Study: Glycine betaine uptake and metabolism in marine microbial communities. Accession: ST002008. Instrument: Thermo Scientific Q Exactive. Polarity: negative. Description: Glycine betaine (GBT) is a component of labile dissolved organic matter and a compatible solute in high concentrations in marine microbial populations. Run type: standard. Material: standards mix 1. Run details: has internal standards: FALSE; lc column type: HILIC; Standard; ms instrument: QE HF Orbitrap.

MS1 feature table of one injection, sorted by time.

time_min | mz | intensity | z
16.63 | 214.0811 | 1.8e5 | -
16.64 | 60.9666 | 6.8e5 | -
16.64 | 61.0046 | 2.6e5 | -
16.64 | 198.9555 | 1.1e5 | -
16.67 | 61.0170 | 6.7e5 | -
16.67 | 227.9898 | 2.1e5 | -
16.67 | 210.0591 | 1.1e5 | -
16.69 | 249.9705 | 1.4e5 | -
16.69 | 129.0547 | 1.3e5 | -
16.70 | 60.8696 | 7.7e5 | -
16.72 | 136.0507 | 7.5e5 | -
16.72 | 163.0618 | 6.9e5 | -
16.72 | 118.0400 | 6.6e5 | -
16.72 | 122.0348 | 6.5e5 | -
16.72 | 130.0400 | 6.3e5 | -
16.72 | 105.0447 | 5.8e5 | -
16.72 | 134.0350 | 5.7e5 | -
16.72 | 121.0509 | 5.6e5 | -
16.72 | 116.9275 | 5.0e5 | -
16.72 | 157.0512 | 5.0e5 | -
16.72 | 171.0670 | 4.8e5 | -
16.72 | 107.0240 | 4.3e5 | -
16.72 | 123.0554 | 4.2e5 | -
16.72 | 111.0554 | 3.1e5 | -
16.72 | 124.0507 | 3.0e5 | -
16.72 | 202.0733 | 2.7e5 | -
16.72 | 177.0777 | 2.4e5 | -
16.72 | 198.0782 | 2.3e5 | -
16.72 | 137.0348 | 2.2e5 | -
16.72 | 160.0509 | 2.0e5 | -
16.72 | 192.9719 | 2.0e5 | -
16.72 | 146.0714 | 1.6e5 | -
16.72 | 96.0080 | 1.5e5 | -
16.74 | 272.9244 | 1.4e5 | -
16.75 | 103.0389 | 8.9e4 | -
16.78 | 112.9982 | 1.6e5 | -
16.83 | 149.0460 | 1.3e5 | -
16.84 | 61.0027 | 4.9e5 | -
16.84 | 60.9793 | 2.4e5 | -
16.84 | 114.0186 | 1.4e5 | -
16.89 | 180.9575 | 1.9e5 | -
16.89 | 224.8777 | 1.2e5 | -
16.90 | 61.0171 | 7.2e5 | -
16.90 | 60.9670 | 6.1e5 | -
16.92 | 227.9908 | 1.8e5 | -
16.92 | 116.9334 | 1.6e5 | -
16.92 | 85.0284 | 1.2e5 | -
16.94 | 272.9246 | 1.3e5 | -
16.97 | 114.9352 | 3.0e5 | -
16.98 | 80.9156 | 1.0e5 | -
16.98 | 107.9331 | 9.2e4 | -
17.00 | 61.0270 | 3.6e5 | -
17.00 | 213.0730 | 1.6e5 | -
17.00 | 103.0390 | 1.2e5 | -
17.01 | 61.0102 | 2.0e5 | -
17.01 | 143.9147 | 1.0e5 | -
17.06 | 122.0349 | 6.6e5 | -
17.06 | 133.0511 | 4.9e5 | -
17.06 | 110.0349 | 4.4e5 | -
17.06 | 108.0192 | 4.3e5 | -
17.06 | 186.0780 | 4.3e5 | -
17.06 | 107.0240 | 4.2e5 | -
17.06 | 147.0668 | 3.4e5 | -
17.06 | 173.0825 | 2.9e5 | -
17.06 | 93.0082 | 2.8e5 | -
17.06 | 177.0775 | 2.6e5 | -
17.06 | 198.0782 | 2.6e5 | -
17.06 | 160.0508 | 2.1e5 | -
17.06 | 63.9995 | 1.6e5 | -
17.06 | 114.0186 | 1.2e5 | -
17.07 | 89.0232 | 1.5e5 | -
17.07 | 99.9247 | 9.3e4 | -
17.09 | 131.0354 | 5.6e5 | -
17.09 | 187.0619 | 1.9e5 | -
17.09 | 161.0462 | 1.4e5 | -
17.09 | 198.9558 | 9.1e4 | -
17.10 | 60.8696 | 6.6e5 | -
17.10 | 143.0704 | 1.2e5 | -
17.12 | 238.9486 | 1.5e5 | -
17.14 | 210.0592 | 2.1e5 | -
17.15 | 199.1699 | 1.4e5 | -
17.17 | 168.9605 | 1.2e5 | -
17.18 | 60.8696 | 7.0e5 | -
17.18 | 214.0807 | 1.3e5 | -
17.21 | 98.0236 | 4.6e5 | -
17.21 | 61.0271 | 3.1e5 | -
17.21 | 61.0359 | 2.8e5 | -
17.21 | 138.0188 | 1.5e5 | -
17.23 | 60.9665 | 3.7e5 | -
17.23 | 129.0547 | 1.4e5 | -
17.23 | 72.0079 | 1.3e5 | -
17.27 | 60.9566 | 3.5e5 | -
17.29 | 60.9672 | 6.9e5 | -
17.29 | 226.0543 | 2.3e5 | -
17.29 | 60.9735 | 2.3e5 | -
17.29 | 165.0187 | 1.6e5 | -
17.29 | 180.9575 | 1.5e5 | -
17.30 | 134.9809 | 3.5e5 | -
17.30 | 114.0186 | 1.4e5 | -
17.34 | 134.0351 | 4.7e5 | -
17.34 | 162.0666 | 4.3e5 | -
17.34 | 86.0236 | 3.5e5 | -
17.34 | 202.0732 | 3.4e5 | -
17.34 | 61.0269 | 3.3e5 | -
17.34 | 137.0347 | 2.0e5 | -
17.34 | 74.0235 | 2.0e5 | -
17.34 | 146.0351 | 1.6e5 | -
17.34 | 272.9246 | 1.2e5 | -
17.34 | 119.0605 | 1.2e5 | -
17.35 | 92.0243 | 7.6e5 | -
17.35 | 163.0618 | 7.1e5 | -
17.35 | 131.0354 | 6.8e5 | -
17.35 | 82.0287 | 6.4e5 | -
17.35 | 66.0086 | 6.4e5 | -
17.35 | 120.0557 | 6.3e5 | -
17.35 | 171.0670 | 6.1e5 | -
17.35 | 105.0447 | 5.1e5 | -
17.35 | 159.0669 | 5.1e5 | -
17.35 | 81.0446 | 5.0e5 | -
17.35 | 108.0193 | 4.9e5 | -
17.35 | 95.0240 | 4.9e5 | -
17.35 | 175.0620 | 4.8e5 | -
17.35 | 150.0665 | 4.6e5 | -
17.35 | 118.0400 | 4.5e5 | -
17.35 | 82.0399 | 4.5e5 | -
17.35 | 121.0510 | 4.4e5 | -
17.35 | 157.0512 | 4.3e5 | -
17.35 | 110.0349 | 4.3e5 | -
17.35 | 123.0554 | 4.1e5 | -
17.35 | 186.0782 | 4.0e5 | -
17.35 | 149.0460 | 3.8e5 | -
17.35 | 133.0510 | 3.7e5 | -
17.35 | 138.0664 | 3.5e5 | -
17.35 | 65.9972 | 3.4e5 | -
17.35 | 189.0777 | 3.3e5 | -
17.35 | 124.0507 | 3.2e5 | -
17.35 | 97.0396 | 3.2e5 | -
17.35 | 177.0777 | 3.1e5 | -
17.35 | 125.0347 | 2.9e5 | -
17.35 | 147.0668 | 2.8e5 | -
17.35 | 111.0553 | 2.8e5 | -
17.35 | 90.0086 | 2.7e5 | -
17.35 | 111.0190 | 2.7e5 | -
17.35 | 93.0083 | 2.5e5 | -
17.35 | 60.9571 | 2.3e5 | -
17.35 | 140.0456 | 2.2e5 | -
17.35 | 99.0189 | 2.0e5 | -
17.35 | 160.0510 | 2.0e5 | -
17.35 | 172.0622 | 1.9e5 | -
17.35 | 133.0398 | 1.5e5 | -
17.35 | 100.0393 | 1.4e5 | -
17.35 | 215.0741 | 1.2e5 | -
17.35 | 210.0783 | 1.1e5 | -
17.35 | 200.0940 | 1.1e5 | -
17.35 | 94.0287 | 9.2e4 | -
17.37 | 191.9753 | 1.6e5 | -
17.38 | 61.9983 | 2.5e5 | -
17.38 | 138.0188 | 1.5e5 | -
17.38 | 198.9556 | 9.9e4 | -
17.40 | 112.9982 | 1.4e5 | -
17.41 | 80.0106 | 1.8e5 | -
17.44 | 144.0559 | 1.7e5 | -
17.44 | 60.7634 | 1.2e5 | -
17.46 | 227.9871 | 2.4e5 | -
17.46 | 60.9755 | 1.6e5 | -
17.46 | 123.9011 | 1.4e5 | -
17.47 | 156.9424 | 1.6e5 | -
17.47 | 215.0739 | 1.5e5 | -
17.47 | 168.9604 | 1.1e5 | -
17.49 | 119.0241 | 1.4e5 | -
17.52 | 89.0233 | 1.1e5 | -
17.54 | 180.9575 | 1.1e5 | -
17.55 | 192.9630 | 1.2e5 | -
17.58 | 99.0189 | 2.6e5 | -
17.58 | 114.0186 | 1.7e5 | -
17.60 | 60.8696 | 6.5e5 | -
17.60 | 87.0189 | 1.8e5 | -
17.61 | 227.9903 | 1.9e5 | -
17.61 | 224.8777 | 1.8e5 | -
17.61 | 171.1384 | 1.6e5 | -
17.61 | 165.0186 | 1.6e5 | -
17.63 | 112.9982 | 1.8e5 | -
17.69 | 71.0127 | 1.4e5 | -
17.69 | 139.9372 | 9.6e4 | -
17.72 | 180.9575 | 1.3e5 | -
17.74 | 118.0080 | 4.5e5 | -
17.75 | 107.9330 | 1.2e5 | -
17.80 | 148.0508 | 7.0e5 | -
17.80 | 92.0243 | 7.0e5 | -
17.80 | 136.0507 | 7.0e5 | -
17.80 | 163.0618 | 6.7e5 | -
17.80 | 120.0557 | 6.6e5 | -
17.80 | 134.0350 | 5.3e5 | -
17.80 | 133.0510 | 4.8e5 | -
17.80 | 159.0668 | 4.7e5 | -
17.80 | 82.0287 | 4.7e5 | -
17.80 | 124.0506 | 4.6e5 | -
17.80 | 171.0668 | 4.3e5 | -
17.80 | 107.0239 | 3.7e5 | -
17.80 | 121.0397 | 3.3e5 | -
17.80 | 177.0775 | 3.2e5 | -
17.80 | 186.0781 | 3.2e5 | -
17.80 | 110.0349 | 3.1e5 | -
17.80 | 111.0553 | 3.1e5 | -
17.80 | 125.0346 | 3.0e5 | -
17.80 | 149.0460 | 2.6e5 | -
17.80 | 97.0396 | 2.5e5 | -
17.80 | 93.0082 | 2.4e5 | -
17.80 | 96.0079 | 2.3e5 | -
17.80 | 144.0559 | 1.8e5 | -
17.80 | 123.0189 | 1.7e5 | -
17.80 | 150.0301 | 1.7e5 | -
17.80 | 137.0347 | 1.5e5 | -
17.80 | 140.0456 | 1.4e5 | -
17.80 | 199.1700 | 1.1e5 | -
17.80 | 185.0822 | 9.2e4 | -
17.81 | 168.9603 | 1.2e5 | -
17.83 | 61.0269 | 4.1e5 | -
17.83 | 198.9556 | 9.2e4 | -
17.84 | 122.0349 | 5.5e5 | -
17.84 | 198.0780 | 2.2e5 | -
17.84 | 119.0241 | 1.8e5 | -
17.84 | 192.9631 | 1.3e5 | -
17.86 | 61.0359 | 2.8e5 | -
17.89 | 186.9329 | 2.3e5 | -
17.89 | 210.0592 | 1.4e5 | -
17.89 | 111.9364 | 1.4e5 | -
17.90 | 60.9803 | 7.3e5 | -
17.90 | 61.0032 | 5.3e5 | -
17.90 | 184.9374 | 4.3e5 | -
17.90 | 227.9859 | 2.3e5 | -
17.90 | 114.0185 | 1.4e5 | -
17.92 | 215.0738 | 1.3e5 | -
17.92 | 89.0232 | 1.3e5 | -
17.94 | 61.0169 | 7.5e5 | -
17.95 | 60.8696 | 7.1e5 | -
17.97 | 238.9486 | 1.1e5 | -
18.00 | 145.0974 | 2.5e5 | -
18.00 | 100.0029 | 8.6e4 | -
18.01 | 168.9604 | 1.3e5 | -
18.01 | 112.9982 | 1.2e5 | -
18.03 | 191.9752 | 1.4e5 | -
18.04 | 129.0548 | 1.5e5 | -
18.04 | 180.9575 | 1.3e5 | -
18.09 | 186.0780 | 1.7e5 | -
18.09 | 116.9334 | 1.6e5 | -
18.09 | 87.0188 | 1.1e5 | -
18.09 | 139.9373 | 8.2e4 | -
18.10 | 60.9671 | 5.3e5 | -
18.10 | 61.0269 | 3.2e5 | -
18.10 | 61.0099 | 2.2e5 | -
18.10 | 60.9734 | 2.1e5 | -
18.14 | 99.0077 | 8.3e4 | -
18.15 | 137.9396 | 6.8e5 | -
18.17 | 192.9719 | 1.6e5 | -
18.17 | 156.9423 | 1.2e5 | -
18.17 | 171.1384 | 1.0e5 | -
18.18 | 210.9741 | 1.2e5 | -
18.20 | 61.0046 | 2.4e5 | -
18.21 | 61.0270 | 4.0e5 | -
18.21 | 60.9669 | 3.7e5 | -
18.23 | 121.0397 | 1.8e5 | -
18.23 | 160.0508 | 1.7e5 | -
18.23 | 189.0777 | 1.6e5 | -
18.23 | 97.0396 | 1.5e5 | -
18.23 | 119.0240 | 1.5e5 | -
18.23 | 146.0714 | 1.3e5 | -
18.27 | 123.9010 | 1.9e5 | -
18.27 | 272.9244 | 1.3e5 | -
18.29 | 171.1385 | 1.4e5 | -
18.29 | 139.9372 | 1.1e5 | -
18.30 | 131.0354 | 5.2e5 | -
18.30 | 82.0399 | 2.3e5 | -
18.30 | 108.0192 | 1.8e5 | -
18.30 | 177.0774 | 1.7e5 | -
18.30 | 125.0347 | 1.5e5 | -
18.30 | 165.0185 | 1.5e5 | -
18.30 | 214.0805 | 1.4e5 | -
18.32 | 213.0730 | 1.6e5 | -
18.32 | 138.0188 | 1.3e5 | -
18.32 | 180.9575 | 1.3e5 | -
18.32 | 85.0283 | 1.2e5 | -
18.34 | 129.0547 | 1.4e5 | -
18.34 | 114.0186 | 1.3e5 | -
18.35 | 134.9720 | 1.6e5 | -
18.37 | 215.0740 | 1.2e5 | -
18.40 | 227.9879 | 2.2e5 | -
18.40 | 111.9364 | 1.1e5 | -
18.41 | 107.0434 | 2.2e5 | -
18.41 | 210.0592 | 1.2e5 | -
18.43 | 256.9468 | 1.4e5 | -
18.44 | 107.9331 | 1.3e5 | -
18.46 | 147.0667 | 1.9e5 | -
18.46 | 165.0187 | 1.5e5 | -
18.46 | 198.0780 | 1.1e5 | -
18.47 | 114.9352 | 3.4e5 | -
18.50 | 272.9243 | 9.7e4 | -
18.50 | 188.9541 | 9.5e4 | -
18.50 | 198.9557 | 9.0e4 | -
18.54 | 61.9984 | 2.5e5 | -
18.54 | 131.0816 | 1.8e5 | -
18.55 | 60.9781 | 2.3e5 | -
18.55 | 180.9575 | 1.4e5 | -
18.57 | 60.9735 | 1.8e5 | -
18.57 | 171.1385 | 1.5e5 | -
18.58 | 61.0040 | 2.9e5 | -
18.61 | 60.9670 | 5.6e5 | -
18.63 | 92.0243 | 6.2e5 | -
18.63 | 68.0131 | 4.9e5 | -
18.63 | 66.0086 | 4.9e5 | -
18.63 | 108.0192 | 3.7e5 | -
18.63 | 90.0087 | 3.0e5 | -
18.63 | 95.0240 | 2.8e5 | -
18.63 | 93.0083 | 2.7e5 | -
18.63 | 111.0190 | 1.9e5 | -
18.63 | 177.0776 | 1.9e5 | -
18.63 | 96.0080 | 1.8e5 | -
18.63 | 125.0346 | 1.5e5 | -
18.63 | 119.0241 | 1.5e5 | -
18.63 | 72.0079 | 1.2e5 | -
18.64 | 60.8696 | 6.8e5 | -
18.64 | 136.0507 | 6.4e5 | -
18.64 | 148.0508 | 6.4e5 | -
18.64 | 122.0349 | 4.9e5 | -
18.64 | 131.0354 | 4.8e5 | -
18.64 | 105.0447 | 4.0e5 | -
18.64 | 118.0400 | 3.8e5 | -
18.64 | 134.0350 | 3.5e5 | -
18.64 | 159.0669 | 3.4e5 | -
18.64 | 171.0669 | 2.9e5 | -
18.64 | 82.0399 | 2.0e5 | -
18.64 | 97.0396 | 1.9e5 | -
18.64 | 199.1700 | 1.7e5 | -
18.64 | 112.9982 | 1.6e5 | -
18.64 | 139.9373 | 1.1e5 | -
18.64 | 138.0188 | 1.1e5 | -
18.66 | 163.0618 | 5.0e5 | -
18.66 | 150.0665 | 3.7e5 | -
18.66 | 110.0349 | 1.9e5 | -
18.66 | 99.0189 | 1.5e5 | -
18.66 | 134.9721 | 9.8e4 | -
18.67 | 173.1038 | 6.6e5 | -
18.67 | 98.0236 | 5.1e5 | -
18.67 | 84.0079 | 2.1e5 | -
18.69 | 60.9474 | 3.0e5 | -
18.69 | 87.0189 | 1.2e5 | -
18.70 | 85.0283 | 1.1e5 | -
18.73 | 116.9334 | 1.6e5 | -
18.75 | 227.9856 | 2.1e5 | -
18.77 | 61.0170 | 5.6e5 | -
18.77 | 89.0232 | 1.3e5 | -
18.77 | 101.0345 | 1.2e5 | -
18.78 | 75.9934 | 6.5e5 | -
18.80 | 120.0557 | 3.8e5 | -
18.80 | 118.0401 | 3.6e5 | -
18.80 | 171.1021 | 1.3e5 | -
18.81 | 108.0193 | 5.9e5 | -
18.81 | 131.0353 | 5.1e5 | -
18.81 | 82.0399 | 3.8e5 | -
18.81 | 60.9567 | 3.7e5 | -
18.81 | 157.0510 | 2.9e5 | -
18.81 | 198.0782 | 1.5e5 | -
18.81 | 146.0350 | 1.4e5 | -
18.81 | 146.0714 | 1.3e5 | -
18.81 | 137.0347 | 1.2e5 | -
18.81 | 100.0393 | 1.0e5 | -
18.83 | 116.9275 | 4.3e5 | -
18.83 | 256.9469 | 1.4e5 | -
18.84 | 80.0106 | 1.3e5 | -
18.84 | 138.0188 | 9.5e4 | -
18.86 | 85.0283 | 1.5e5 | -
18.90 | 238.9487 | 1.1e5 | -
18.92 | 63.9995 | 1.8e5 | -
18.95 | 101.0233 | 5.5e5 | -
18.98 | 60.8696 | 7.7e5 | -
18.98 | 60.9737 | 1.8e5 | -
19.00 | 61.0037 | 3.3e5 | -
19.00 | 61.0268 | 2.8e5 | -
19.00 | 134.9721 | 1.4e5 | -
19.01 | 122.0349 | 7.4e5 | -
19.01 | 157.0512 | 6.4e5 | -
19.01 | 130.0401 | 6.3e5 | -
19.01 | 171.0669 | 6.0e5 | -
19.01 | 118.0400 | 5.4e5 | -
19.01 | 175.0620 | 5.3e5 | -
19.01 | 90.0086 | 4.6e5 | -
19.01 | 160.0508 | 3.1e5 | -
19.01 | 177.0775 | 2.8e5 | -
19.01 | 144.0559 | 2.5e5 | -
19.01 | 202.0732 | 2.2e5 | -
19.01 | 93.0083 | 2.2e5 | -
19.01 | 149.0460 | 1.7e5 | -
19.01 | 123.9011 | 1.5e5 | -
19.03 | 61.0094 | 1.6e5 | -
19.03 | 60.7634 | 1.4e5 | -
19.04 | 227.9815 | 1.6e5 | -
19.04 | 213.0729 | 1.6e5 | -
19.06 | 60.9777 | 1.9e5 | -
19.06 | 60.9731 | 1.8e5 | -
19.06 | 138.0664 | 1.8e5 | -
